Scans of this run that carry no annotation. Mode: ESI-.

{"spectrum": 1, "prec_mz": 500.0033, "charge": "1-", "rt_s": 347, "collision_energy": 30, "peakList": [[74.9899, 7], [79.9562, 2], [95.9512, 8], [96.9589, 68], [130.0318, 1], [178.0359, 100], [198.9911, 1], [217.0110, 1], [241.0026, 52], [259.0132, 45], [259.0389, 1], [274.9901, 8], [420.0468, 89]]}

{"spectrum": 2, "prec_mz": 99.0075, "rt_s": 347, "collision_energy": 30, "peakList": [[53.0021, 3], [67.0620, 2], [68.9969, 2], [71.0125, 100], [99.0076, 12]]}

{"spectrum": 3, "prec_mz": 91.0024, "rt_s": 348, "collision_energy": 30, "peakList": [[59.0284, 94], [64.4941, 100], [75.8351, 94], [79.2683, 97], [84.5615, 92], [84.8128, 90], [87.9367, 85]]}

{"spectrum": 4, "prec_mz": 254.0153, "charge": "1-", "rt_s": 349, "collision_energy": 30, "peakList": [[61.9870, 100]]}

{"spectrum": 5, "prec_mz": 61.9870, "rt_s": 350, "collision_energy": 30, "peakList": [[61.9870, 100]]}

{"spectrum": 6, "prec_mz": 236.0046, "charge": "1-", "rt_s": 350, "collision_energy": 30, "peakList": [[61.9870, 100], [142.9976, 10], [173.0085, 1]]}

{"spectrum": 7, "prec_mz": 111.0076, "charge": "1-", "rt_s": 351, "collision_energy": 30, "peakList": [[55.0176, 27], [57.3733, 2], [66.1572, 3], [83.0125, 100], [111.0076, 23]]}

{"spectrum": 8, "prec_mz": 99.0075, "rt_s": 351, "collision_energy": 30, "peakList": [[53.0020, 3], [68.9969, 3], [71.0125, 100], [99.0076, 12]]}

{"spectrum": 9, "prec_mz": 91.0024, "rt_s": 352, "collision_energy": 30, "peakList": [[52.1044, 100]]}

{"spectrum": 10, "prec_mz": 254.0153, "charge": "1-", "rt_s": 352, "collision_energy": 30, "peakList": [[61.9870, 100]]}

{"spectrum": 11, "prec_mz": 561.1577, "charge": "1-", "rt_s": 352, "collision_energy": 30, "peakList": [[61.9870, 100]]}

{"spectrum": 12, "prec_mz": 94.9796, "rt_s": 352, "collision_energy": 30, "peakList": [[79.9561, 61], [94.9796, 100]]}

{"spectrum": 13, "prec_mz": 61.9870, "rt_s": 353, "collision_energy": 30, "peakList": [[61.9870, 100]]}

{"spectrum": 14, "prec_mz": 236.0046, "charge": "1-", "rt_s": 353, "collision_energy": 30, "peakList": [[61.9870, 100], [142.9976, 11], [173.0084, 1]]}

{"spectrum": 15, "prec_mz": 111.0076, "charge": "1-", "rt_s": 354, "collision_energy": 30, "peakList": [[55.0176, 24], [75.9148, 3], [83.0125, 100], [111.0077, 24]]}

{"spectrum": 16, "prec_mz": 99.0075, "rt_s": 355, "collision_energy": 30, "peakList": [[53.0020, 2], [67.9889, 2], [71.0126, 100], [99.0075, 13]]}

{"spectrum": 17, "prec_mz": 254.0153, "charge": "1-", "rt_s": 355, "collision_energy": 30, "peakList": [[61.9870, 100]]}

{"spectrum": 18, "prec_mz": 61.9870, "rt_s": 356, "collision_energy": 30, "peakList": [[61.9870, 100]]}

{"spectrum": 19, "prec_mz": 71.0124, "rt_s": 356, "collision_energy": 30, "peakList": [[50.1917, 2], [53.0019, 8], [58.5788, 2], [64.0100, 2], [68.9970, 2], [71.0125, 100]]}

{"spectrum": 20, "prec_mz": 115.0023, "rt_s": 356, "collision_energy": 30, "peakList": [[50.9666, 4], [71.0126, 100], [97.9310, 4]]}

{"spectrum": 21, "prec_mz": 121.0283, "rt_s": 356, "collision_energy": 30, "peakList": [[65.0019, 42], [93.0334, 68], [121.0286, 100]]}

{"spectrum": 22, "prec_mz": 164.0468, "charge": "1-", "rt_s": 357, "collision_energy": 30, "peakList": [[121.0284, 22], [135.0441, 2], [148.9948, 1], [149.0234, 100], [164.0470, 6]]}

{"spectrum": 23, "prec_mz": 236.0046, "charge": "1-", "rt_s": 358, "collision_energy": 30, "peakList": [[61.9870, 100], [142.9975, 12], [214.7897, 5]]}

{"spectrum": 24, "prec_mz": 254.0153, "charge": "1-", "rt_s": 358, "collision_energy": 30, "peakList": [[61.9870, 100], [213.4189, 2]]}

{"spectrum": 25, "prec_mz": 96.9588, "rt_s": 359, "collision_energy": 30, "peakList": [[79.9561, 6], [96.9588, 100]]}

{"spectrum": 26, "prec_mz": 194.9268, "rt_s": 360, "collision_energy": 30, "peakList": [[96.9589, 100], [194.9269, 2]]}

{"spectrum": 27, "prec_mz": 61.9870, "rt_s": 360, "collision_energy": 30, "peakList": [[61.9870, 100]]}

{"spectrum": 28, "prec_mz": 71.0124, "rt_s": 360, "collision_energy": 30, "peakList": [[50.0965, 2], [53.0019, 3], [57.9579, 2], [71.0125, 100]]}

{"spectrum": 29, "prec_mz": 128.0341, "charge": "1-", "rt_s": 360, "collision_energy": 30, "peakList": [[82.0284, 1], [128.0342, 100]]}

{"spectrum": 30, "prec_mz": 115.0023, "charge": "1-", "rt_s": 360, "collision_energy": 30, "peakList": [[55.6288, 4], [60.5797, 4], [63.9078, 4], [71.0125, 100], [80.5632, 4], [93.6529, 4], [113.1989, 4]]}

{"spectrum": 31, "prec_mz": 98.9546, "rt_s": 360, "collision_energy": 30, "peakList": [[71.0126, 4], [81.9519, 5], [98.9548, 100]]}

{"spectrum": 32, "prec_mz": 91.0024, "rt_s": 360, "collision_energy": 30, "peakList": [[72.3625, 100]]}

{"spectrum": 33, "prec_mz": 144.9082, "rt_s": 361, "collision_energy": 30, "peakList": [[79.9560, 1], [80.9639, 100], [88.0936, 2], [144.9085, 3]]}

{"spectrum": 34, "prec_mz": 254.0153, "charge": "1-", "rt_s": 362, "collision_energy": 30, "peakList": [[61.9870, 100], [213.0064, 1], [213.0320, 1]]}

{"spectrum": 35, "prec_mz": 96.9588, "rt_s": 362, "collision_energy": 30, "peakList": [[79.9561, 6], [96.9588, 100]]}

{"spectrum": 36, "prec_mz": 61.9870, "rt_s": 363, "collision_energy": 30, "peakList": [[61.9870, 100]]}

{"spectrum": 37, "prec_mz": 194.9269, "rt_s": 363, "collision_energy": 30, "peakList": [[71.0125, 1], [74.9896, 1], [96.9589, 100], [194.9270, 2]]}

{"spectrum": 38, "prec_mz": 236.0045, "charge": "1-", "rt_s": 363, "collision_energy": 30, "peakList": [[61.9870, 100], [142.9977, 10]]}

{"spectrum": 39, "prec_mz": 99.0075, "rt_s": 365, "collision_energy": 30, "peakList": [[53.0019, 3], [71.0125, 100], [99.0072, 11]]}

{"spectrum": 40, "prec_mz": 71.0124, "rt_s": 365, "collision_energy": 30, "peakList": [[50.3401, 2], [53.0019, 11], [65.9559, 2], [66.2192, 2], [68.9967, 3], [71.0125, 100]]}

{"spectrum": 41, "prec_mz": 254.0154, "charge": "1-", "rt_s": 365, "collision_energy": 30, "peakList": [[61.9870, 100]]}

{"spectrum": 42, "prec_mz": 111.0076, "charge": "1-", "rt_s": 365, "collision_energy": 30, "peakList": [[55.0177, 21], [83.0126, 100], [85.0455, 4], [85.0810, 4], [111.0078, 18]]}

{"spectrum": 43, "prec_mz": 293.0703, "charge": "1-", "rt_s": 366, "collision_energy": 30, "peakList": [[89.0232, 1], [120.9954, 100], [207.0333, 1], [217.8447, 1]]}

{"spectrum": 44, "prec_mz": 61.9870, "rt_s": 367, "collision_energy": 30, "peakList": [[61.9870, 100]]}

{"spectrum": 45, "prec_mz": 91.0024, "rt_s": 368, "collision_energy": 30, "peakList": [[57.0989, 100], [61.5403, 82]]}

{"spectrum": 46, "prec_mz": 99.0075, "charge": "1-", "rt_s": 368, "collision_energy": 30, "peakList": [[53.0021, 3], [71.0125, 100], [99.0075, 10]]}

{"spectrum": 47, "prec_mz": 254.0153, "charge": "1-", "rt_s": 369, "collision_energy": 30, "peakList": [[61.9870, 100], [142.9973, 1]]}

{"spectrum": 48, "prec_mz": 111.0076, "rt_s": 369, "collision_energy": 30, "peakList": [[55.0175, 26], [74.8799, 4], [83.0126, 100], [111.0075, 24]]}

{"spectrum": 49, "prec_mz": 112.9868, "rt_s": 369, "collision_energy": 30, "peakList": [[68.9944, 100], [80.3814, 30], [92.4721, 27], [93.7823, 25], [97.1765, 26], [105.8283, 34]]}

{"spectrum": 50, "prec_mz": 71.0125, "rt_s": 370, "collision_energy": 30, "peakList": [[53.0020, 11], [68.9967, 3], [69.2414, 2], [71.0125, 100]]}

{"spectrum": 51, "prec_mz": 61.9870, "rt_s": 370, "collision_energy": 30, "peakList": [[61.9870, 100]]}

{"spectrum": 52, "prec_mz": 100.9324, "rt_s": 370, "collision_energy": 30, "peakList": [[59.0125, 8], [100.9323, 100]]}

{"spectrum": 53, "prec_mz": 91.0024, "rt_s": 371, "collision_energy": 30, "peakList": [[50.2636, 91], [64.5293, 98], [64.9750, 100]]}

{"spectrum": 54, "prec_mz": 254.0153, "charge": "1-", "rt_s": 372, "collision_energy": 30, "peakList": [[61.9870, 100], [142.9977, 1], [212.8295, 3]]}

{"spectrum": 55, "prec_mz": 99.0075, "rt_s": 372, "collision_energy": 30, "peakList": [[71.0125, 100], [99.0076, 16]]}

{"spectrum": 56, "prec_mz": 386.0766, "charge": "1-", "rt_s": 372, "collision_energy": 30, "peakList": [[79.9559, 2], [194.0486, 100], [194.0914, 1]]}

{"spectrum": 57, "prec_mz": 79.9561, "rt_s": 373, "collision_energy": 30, "peakList": [[60.1181, 1], [62.5233, 1], [72.6363, 1], [79.9561, 100]]}

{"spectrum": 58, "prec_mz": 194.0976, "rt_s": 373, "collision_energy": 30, "peakList": [[79.9560, 100], [80.9639, 7], [106.9797, 18]]}

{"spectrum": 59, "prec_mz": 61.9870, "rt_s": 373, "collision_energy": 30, "peakList": [[61.9870, 100]]}

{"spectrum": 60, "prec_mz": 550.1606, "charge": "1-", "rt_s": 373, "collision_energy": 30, "peakList": [[79.9561, 2], [194.0487, 100], [194.0913, 1]]}

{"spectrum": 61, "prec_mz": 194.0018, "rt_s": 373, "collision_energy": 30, "peakList": [[79.9561, 100], [80.9639, 7], [106.9798, 18], [194.0058, 11]]}

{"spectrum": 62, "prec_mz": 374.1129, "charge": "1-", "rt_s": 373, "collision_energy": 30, "peakList": [[79.9559, 2], [194.0486, 100], [194.0918, 1]]}

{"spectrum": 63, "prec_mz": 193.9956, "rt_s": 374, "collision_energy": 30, "peakList": [[79.9561, 100], [80.9639, 6], [106.9797, 16]]}

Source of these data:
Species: Arabidopsis thaliana
Mass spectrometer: Thermo Q Exactive HF hybrid Orbitrap
This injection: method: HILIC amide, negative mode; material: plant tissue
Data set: Arabidopsis Nit1 knockout metabolomics
